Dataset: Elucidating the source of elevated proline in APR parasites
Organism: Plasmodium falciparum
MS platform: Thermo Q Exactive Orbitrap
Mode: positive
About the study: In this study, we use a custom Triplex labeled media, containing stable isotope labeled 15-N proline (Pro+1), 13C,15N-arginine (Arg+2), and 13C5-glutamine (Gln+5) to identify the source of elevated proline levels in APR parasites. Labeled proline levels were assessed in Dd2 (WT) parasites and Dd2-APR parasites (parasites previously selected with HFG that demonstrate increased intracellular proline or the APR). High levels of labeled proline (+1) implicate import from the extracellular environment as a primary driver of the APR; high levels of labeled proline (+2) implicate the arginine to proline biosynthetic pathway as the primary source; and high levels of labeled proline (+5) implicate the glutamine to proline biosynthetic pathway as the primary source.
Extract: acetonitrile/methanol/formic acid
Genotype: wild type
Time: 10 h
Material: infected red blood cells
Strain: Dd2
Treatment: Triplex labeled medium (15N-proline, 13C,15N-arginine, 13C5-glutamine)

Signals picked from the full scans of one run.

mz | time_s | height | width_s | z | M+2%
329.150 | 103 | 4.0e5 | 4 | - | -
656.635 | 103 | 3.7e5 | 4 | - | -
281.212 | 103 | 3.1e5 | 7 | - | -
596.542 | 103 | 2.5e5 | 3 | 1 | -
614.551 | 103 | 2.5e5 | 4 | - | -
418.281 | 103 | 2.5e5 | 7 | - | -
147.081 | 103 | 2.0e5 | 5 | - | -
253.180 | 103 | 5.9e5 | 6 | - | -
369.183 | 103 | 4.7e5 | 4 | - | -
269.212 | 103 | 4.6e5 | 8 | - | -
597.272 | 103 | 4.0e5 | 3 | 1 | -
654.619 | 103 | 2.9e5 | 3 | 1 | -
179.143 | 103 | 2.9e5 | 6 | - | -
301.201 | 103 | 1.7e5 | 3 | - | -
269.175 | 103 | 3.7e5 | 6 | - | -
672.629 | 103 | 3.5e5 | 3 | 1 | -
293.212 | 103 | 2.7e5 | 9 | - | -
205.144 | 103 | 2.2e5 | 3 | - | -
325.238 | 103 | 2.0e5 | 9 | - | -
264.269 | 104 | 9.2e5 | 5 | 1 | -
267.172 | 104 | 8.3e5 | 3 | 1 | -
626.589 | 104 | 8.1e5 | 3 | 1 | -
644.599 | 104 | 7.7e5 | 3 | 1 | -
616.604 | 104 | 6.1e5 | 3 | 1 | -
262.253 | 104 | 5.3e5 | 5 | 1 | -
581.241 | 104 | 4.9e5 | 3 | 1 | -
70.067 | 104 | 4.3e5 | 2 | - | -
72.068 | 104 | 4.1e5 | 3 | - | -
98.984 | 104 | 4.1e5 | 3 | - | -
339.252 | 104 | 3.9e5 | 4 | - | -
279.113 | 104 | 3.8e5 | 5 | - | -
448.188 | 104 | 3.7e5 | 4 | - | -
309.207 | 104 | 3.6e5 | 6 | - | -
655.277 | 104 | 3.3e5 | 6 | - | -
235.170 | 104 | 2.8e5 | 8 | - | -
155.047 | 104 | 2.1e5 | 2 | - | -
279.196 | 104 | 2.1e5 | 8 | - | -
666.580 | 104 | 2.0e5 | 2 | - | -
70.179 | 104 | 1.9e5 | 3 | - | -
72.180 | 104 | 1.7e5 | 3 | - | -
239.165 | 104 | 7.2e5 | 5 | 1 | -
279.232 | 104 | 5.1e5 | 10 | - | -
223.170 | 104 | 4.8e5 | 5 | - | -
454.174 | 104 | 4.4e5 | 4 | - | -
211.110 | 104 | 3.5e5 | 3 | - | -
71.844 | 104 | 3.1e5 | 2 | - | -
87.044 | 104 | 2.6e5 | 4 | - | -
265.180 | 104 | 2.5e5 | 7 | - | -
127.112 | 104 | 2.3e5 | 6 | - | -
323.186 | 104 | 1.7e5 | 6 | - | -
243.160 | 104 | 6.2e5 | 4 | - | -
634.614 | 104 | 4.9e5 | 3 | 1 | -
604.603 | 104 | 3.5e5 | 3 | 1 | -
241.180 | 104 | 3.5e5 | 5 | - | -
299.186 | 104 | 3.5e5 | 6 | - | -
251.201 | 104 | 3.4e5 | 8 | - | -
249.185 | 104 | 3.3e5 | 6 | - | -
271.191 | 104 | 3.2e5 | 5 | - | -
274.084 | 104 | 2.6e5 | 3 | - | -
295.191 | 104 | 2.6e5 | 5 | - | -
657.257 | 104 | 2.5e5 | 6 | - | -
183.138 | 104 | 2.3e5 | 10 | - | -
409.296 | 104 | 2.3e5 | 6 | - | -
325.202 | 104 | 2.1e5 | 6 | - | -
297.170 | 104 | 2.1e5 | 4 | - | -
287.186 | 104 | 2.0e5 | 4 | - | -
337.237 | 104 | 1.9e5 | 6 | - | -
369.228 | 104 | 1.7e5 | 5 | - | -
415.358 | 104 | 1.7e5 | 2 | - | -
600.573 | 105 | 6.1e5 | 2 | 1 | -
257.058 | 105 | 5.9e5 | 3 | - | -
283.191 | 105 | 5.0e5 | 6 | - | -
642.581 | 105 | 4.4e5 | 3 | 1 | -
207.138 | 105 | 4.1e5 | 5 | - | -
281.175 | 105 | 3.7e5 | 9 | - | -
625.267 | 105 | 3.0e5 | 7 | - | -
263.165 | 105 | 2.5e5 | 4 | - | -
313.202 | 105 | 2.4e5 | 6 | - | -
315.134 | 105 | 2.3e5 | 6 | - | -
159.081 | 105 | 2.2e5 | 4 | - | -
307.191 | 105 | 2.0e5 | 8 | - | -
576.573 | 105 | 1.9e5 | 2 | - | -
477.181 | 105 | 1.3e6 | 2 | 1 | -
229.144 | 105 | 8.9e5 | 4 | - | -
663.243 | 105 | 7.9e5 | 4 | 1 | -
618.583 | 105 | 5.2e5 | 2 | 1 | -
494.208 | 105 | 4.9e5 | 2 | - | -
165.128 | 105 | 4.3e5 | 5 | - | -
178.087 | 105 | 4.3e5 | 3 | - | -
592.568 | 105 | 4.0e5 | 2 | 1 | -
574.557 | 105 | 3.9e5 | 2 | 1 | -
221.154 | 105 | 3.7e5 | 5 | - | -
213.149 | 105 | 3.5e5 | 4 | - | -
291.196 | 105 | 2.6e5 | 7 | - | -
285.124 | 105 | 2.5e5 | 4 | - | -
594.583 | 105 | 2.4e5 | 2 | 1 | -
285.170 | 105 | 2.4e5 | 5 | - | -
297.124 | 105 | 2.3e5 | 3 | - | -
311.186 | 105 | 2.1e5 | 4 | - | -
169.123 | 105 | 2.1e5 | 8 | - | -
301.119 | 105 | 2.0e5 | 3 | - | -
127.076 | 105 | 1.9e5 | 7 | - | -
341.197 | 105 | 1.7e5 | 4 | - | -
171.102 | 105 | 1.7e5 | 6 | - | -
195.138 | 105 | 5.9e5 | 4 | - | -
225.149 | 105 | 5.8e5 | 4 | - | -
255.160 | 105 | 4.5e5 | 8 | - | -
530.191 | 105 | 2.5e5 | 3 | - | -
315.181 | 105 | 1.7e5 | 4 | - | -
211.133 | 105 | 5.6e5 | 12 | - | -
510.226 | 105 | 3.0e5 | 3 | - | -
373.140 | 105 | 2.1e5 | 3 | - | -
325.119 | 105 | 2.0e5 | 2 | - | -
566.552 | 106 | 9.6e5 | 2 | 1 | -
546.525 | 106 | 9.5e5 | 2 | 1 | -
564.536 | 106 | 8.5e5 | 2 | 1 | -
548.542 | 106 | 8.4e5 | 2 | 1 | -
215.128 | 106 | 6.1e5 | 3 | - | -
534.526 | 106 | 2.5e5 | 2 | - | -
633.233 | 106 | 1.1e6 | 3 | 1 | -
500.180 | 106 | 4.8e5 | 2 | 1 | -
568.568 | 106 | 4.5e5 | 3 | 1 | -
375.156 | 106 | 3.9e5 | 3 | - | -
586.518 | 106 | 3.6e5 | 2 | - | -
541.540 | 106 | 2.7e5 | 2 | - | -
588.534 | 106 | 2.7e5 | 2 | - | -
558.487 | 106 | 4.7e5 | 2 | 1 | -
199.133 | 106 | 2.9e5 | 11 | - | -
333.243 | 106 | 2.3e5 | 5 | - | -
507.498 | 106 | 2.2e5 | 3 | - | -
532.471 | 106 | 1.7e5 | 2 | - | -
421.368 | 106 | 1.7e5 | 3 | - | -
239.128 | 106 | 3.9e5 | 12 | - | -
274.165 | 106 | 2.1e5 | 5 | - | -
273.134 | 106 | 1.7e5 | 6 | - | -
366.374 | 107 | 4.5e5 | 4 | - | -
184.986 | 107 | 3.2e5 | 8 | - | -
111.044 | 107 | 3.2e5 | 7 | - | -
357.145 | 107 | 2.3e5 | 2 | - | -
103.054 | 107 | 1.9e5 | 1 | - | -
111.020 | 107 | 1.8e5 | 7 | - | -
506.494 | 107 | 7.2e5 | 3 | - | -
540.537 | 107 | 5.8e5 | 3 | - | -
524.505 | 107 | 3.5e5 | 3 | 1 | -
263.128 | 107 | 3.2e5 | 4 | - | -
275.259 | 107 | 2.6e5 | 3 | - | -
105.034 | 107 | 2.4e5 | 2 | - | -
416.192 | 107 | 2.3e5 | 2 | - | -
399.251 | 107 | 1.4e6 | 4 | 1 | -
103.801 | 107 | 1.1e6 | 3 | - | -
419.353 | 107 | 4.9e5 | 2 | - | -
117.070 | 107 | 4.8e5 | 4 | - | -
279.123 | 107 | 4.4e5 | 4 | - | -
277.108 | 107 | 3.7e5 | 3 | - | -
91.054 | 107 | 3.3e5 | 3 | - | -
416.436 | 107 | 3.2e5 | 3 | - | -
488.302 | 107 | 3.1e5 | 4 | - | -
104.052 | 107 | 2.9e5 | 3 | - | -
104.062 | 107 | 2.4e5 | 2 | - | -
416.121 | 107 | 2.3e5 | 2 | - | -
108.058 | 107 | 1.9e5 | 3 | - | -
132.081 | 107 | 1.8e5 | 3 | - | -
415.427 | 107 | 1.1e6 | 2 | - | -
147.065 | 107 | 9.5e5 | 3 | - | -
129.055 | 107 | 6.9e5 | 3 | - | -
127.039 | 107 | 3.4e5 | 3 | - | -
460.270 | 108 | 1.1e6 | 4 | 1 | -
453.168 | 108 | 9.5e5 | 3 | - | -
458.255 | 108 | 2.1e5 | 3 | - | -
108.089 | 108 | 1.9e5 | 3 | - | -
492.478 | 108 | 1.1e6 | 3 | 1 | -
414.993 | 108 | 1.1e6 | 3 | - | -
203.107 | 108 | 1.8e5 | 2 | - | -
340.358 | 108 | 7.7e5 | 3 | 1 | -
510.489 | 108 | 6.4e5 | 3 | 1 | -
416.443 | 108 | 2.1e5 | 1 | - | -
322.319 | 109 | 2.7e5 | 2 | - | -
298.311 | 109 | 2.6e5 | 3 | - | -
285.095 | 109 | 2.1e5 | 3 | - | -
459.250 | 109 | 2.1e5 | 3 | - | -
404.221 | 109 | 2.1e5 | 1 | - | -
675.677 | 109 | 1.0e6 | 2 | 1 | -
409.176 | 109 | 9.0e5 | 3 | 1 | -
331.131 | 109 | 7.5e5 | 3 | 1 | -
321.316 | 109 | 6.8e5 | 3 | - | -
299.140 | 109 | 5.9e5 | 3 | - | -
227.165 | 109 | 3.5e5 | 3 | - | -
290.160 | 109 | 3.5e5 | 3 | - | -
191.143 | 109 | 2.8e5 | 3 | - | -
84.584 | 109 | 2.0e5 | 2 | - | -
244.191 | 109 | 1.1e6 | 3 | 1 | -
265.253 | 109 | 4.0e5 | 2 | - | -
260.150 | 109 | 3.6e5 | 3 | - | -
281.248 | 109 | 3.6e5 | 3 | - | -
173.133 | 109 | 3.1e5 | 4 | - | -
643.268 | 109 | 2.2e5 | 3 | - | -
724.528 | 109 | 1.9e5 | 2 | - | -
230.139 | 109 | 1.7e5 | 4 | - | -
179.180 | 110 | 2.2e5 | 3 | - | -
310.311 | 110 | 1.1e6 | 3 | 1 | -
